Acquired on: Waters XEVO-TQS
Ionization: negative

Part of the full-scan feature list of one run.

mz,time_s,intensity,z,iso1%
377.390,449,3.4e6,-,-
182.414,449,2.8e6,-,-
322.582,449,2.7e6,-,-
182.606,451,4.4e6,-,-
121.962,451,3.8e6,-,-
276.864,451,3.4e6,-,-
176.523,451,2.8e6,-,-
237.100,451,2.5e6,-,-
282.947,451,2.3e6,-,-
236.844,457,5.8e6,-,-
279.041,459,4.2e6,-,-
312.913,459,3.2e6,-,-
236.972,461,5.5e6,-,-
312.593,461,4.1e6,-,-
313.233,461,3.2e6,-,-
312.657,461,2.9e6,-,-
327.256,461,2.8e6,-,-
327.192,461,2.7e6,-,-
376.749,463,2.5e6,-,-
176.907,463,2.3e6,-,-
276.416,467,3.4e6,-,-
62.211,467,2.3e6,-,-
322.966,469,9.2e6,-,-
257.270,469,8.5e6,-,-
230.312,469,8.2e6,-,-
231.081,469,7.7e6,-,-
322.902,469,7.7e6,-,-
323.094,469,7.6e6,-,-
257.206,469,7.4e6,-,-
236.651,469,7.3e6,-,-
340.510,469,7.3e6,-,-
322.774,469,6.6e6,-,-
236.523,469,6.1e6,-,-
322.710,469,6.1e6,-,-
276.992,469,6.0e6,-,-
277.056,469,5.5e6,-,-
134.258,469,5.4e6,-,-
276.928,469,4.8e6,-,-
324.374,469,4.6e6,-,-
236.459,469,4.3e6,-,-
276.736,469,4.2e6,-,-
237.036,469,4.1e6,-,-
345.568,471,3.4e6,-,-
278.273,471,2.8e6,-,-
278.337,473,4.1e6,-,-
377.070,475,6.3e6,-,-
324.438,475,4.0e6,-,-
283.075,479,3.4e6,-,-
376.813,481,5.1e6,-,-
347.745,481,4.4e6,-,-
316.627,481,4.1e6,-,-
316.691,481,3.6e6,-,-
316.563,481,3.5e6,-,-
377.198,483,8.4e6,-,-
377.134,483,7.5e6,-,-
377.006,483,6.5e6,-,-
376.942,483,5.6e6,-,-
327.064,483,4.8e6,-,-
324.310,483,4.4e6,-,-
297.610,483,3.8e6,-,-
276.352,483,3.3e6,-,-
403.833,485,7.2e6,-,-
377.262,485,6.0e6,-,-
278.401,485,5.3e6,-,-
376.877,485,5.2e6,-,-
225.189,485,4.3e6,-,-
347.681,487,4.7e6,-,-
327.000,487,4.5e6,-,-
212.575,487,3.2e6,-,-
278.849,489,5.3e6,-,-
178.252,489,5.1e6,-,-
213.087,489,4.4e6,-,-
248.241,489,4.2e6,-,-
181.325,491,6.0e6,-,-
212.895,491,5.0e6,-,-
226.278,491,4.5e6,-,-
347.489,491,4.2e6,-,-
188.113,491,3.8e6,-,-
249.970,493,8.8e6,-,-
249.522,493,8.5e6,-,-
212.703,493,3.3e6,-,-
187.985,496,5.9e6,-,-
183.118,496,5.4e6,-,-
182.478,496,4.3e6,-,-
249.330,498,7.0e6,-,-
155.262,498,4.6e6,-,-
182.990,500,6.6e6,-,-
323.094,500,5.7e6,-,-
179.340,502,8.6e6,-,-
183.054,502,6.7e6,-,-
393.204,504,7.7e6,-,-
137.139,506,9.8e6,-,-
159.361,506,9.6e6,-,-
225.125,506,9.4e6,-,-
226.342,506,9.2e6,-,-
226.406,506,9.0e6,-,-
278.657,506,8.8e6,-,-
278.593,506,8.7e6,-,-
253.300,506,8.6e6,-,-
227.046,506,8.6e6,-,-
227.110,506,8.1e6,-,-
279.041,506,7.8e6,-,-
226.662,508,9.6e6,-,-
226.534,508,9.6e6,-,-
341.086,508,9.5e6,-,-
168.390,508,9.3e6,-,-
156.287,508,9.1e6,-,-
393.012,508,7.4e6,-,-
392.884,508,6.2e6,-,-
378.862,508,6.1e6,-,-
158.272,510,9.4e6,-,-
160.129,510,8.8e6,-,-
159.425,510,8.4e6,-,-
393.076,510,6.7e6,-,-
424.257,512,8.3e6,-,-
392.948,512,6.9e6,-,-
423.937,512,6.8e6,-,-
182.606,512,6.4e6,-,-
147.258,514,8.6e6,-,-
250.098,514,7.4e6,-,-
409.659,516,8.7e6,-,-
393.140,516,8.4e6,-,-
182.670,516,8.1e6,-,-
182.734,516,7.2e6,-,-
135.987,518,8.5e6,-,-
424.065,518,8.2e6,-,-
250.034,518,7.4e6,-,-
164.996,518,6.6e6,-,-
135.667,520,8.0e6,-,-
340.766,520,6.8e6,-,-
410.491,522,9.1e6,-,-
135.731,522,8.9e6,-,-
341.470,522,7.3e6,-,-
212.959,522,6.7e6,-,-
265.082,524,9.2e6,-,-
119.977,524,8.7e6,-,-
120.169,526,6.0e6,-,-
395.637,528,8.7e6,-,-
424.321,528,7.9e6,-,-
298.506,528,7.0e6,-,-
424.385,528,6.9e6,-,-
136.307,528,6.8e6,-,-
136.243,528,6.5e6,-,-
382.128,528,6.0e6,-,-
424.129,530,8.4e6,-,-
182.862,530,7.5e6,-,-
327.576,530,7.3e6,-,-
135.539,530,7.1e6,-,-
249.714,532,9.8e6,-,-
297.802,532,9.5e6,-,-
423.873,532,8.3e6,-,-
298.442,532,8.0e6,-,-
182.798,532,7.3e6,-,-
136.179,534,8.5e6,-,-
247.281,534,7.7e6,-,-
340.702,534,7.7e6,-,-
119.849,534,7.0e6,-,-
393.332,534,6.4e6,-,-
135.795,536,9.5e6,-,-
120.041,536,8.9e6,-,-
226.406,536,6.7e6,-,-
183.118,536,6.7e6,-,-
395.765,538,9.8e6,-,-
127.149,538,9.3e6,-,-
62.339,538,8.2e6,-,-
805.502,538,7.4e6,-,-
249.394,538,7.0e6,-,-
182.926,540,8.9e6,-,-
126.637,540,8.7e6,-,-
126.573,540,8.6e6,-,-
226.598,540,8.6e6,-,-
249.458,540,8.4e6,-,-
126.701,540,8.3e6,-,-
183.054,540,7.4e6,-,-
119.785,540,7.4e6,-,-
136.371,540,6.8e6,-,-
323.094,540,5.0e6,-,-
700.255,542,9.3e6,-,-
341.406,542,8.4e6,-,-
395.701,542,8.3e6,-,-
423.937,542,8.2e6,-,-
183.182,542,7.5e6,-,-
699.935,542,6.8e6,-,-
126.445,542,5.9e6,-,-
135.923,544,9.7e6,-,-
248.177,544,8.7e6,-,-
313.489,544,8.6e6,-,-
424.001,544,8.5e6,-,-
699.807,544,8.0e6,-,-
699.999,544,7.4e6,-,-
698.911,544,6.5e6,-,-
379.247,544,5.0e6,-,-
700.319,547,9.7e6,-,-
699.743,547,9.7e6,-,-
700.704,547,8.8e6,-,-
699.871,547,7.8e6,-,-
700.640,547,7.1e6,-,-
700.384,549,9.7e6,-,-
700.063,549,8.3e6,-,-
805.694,551,6.9e6,-,-
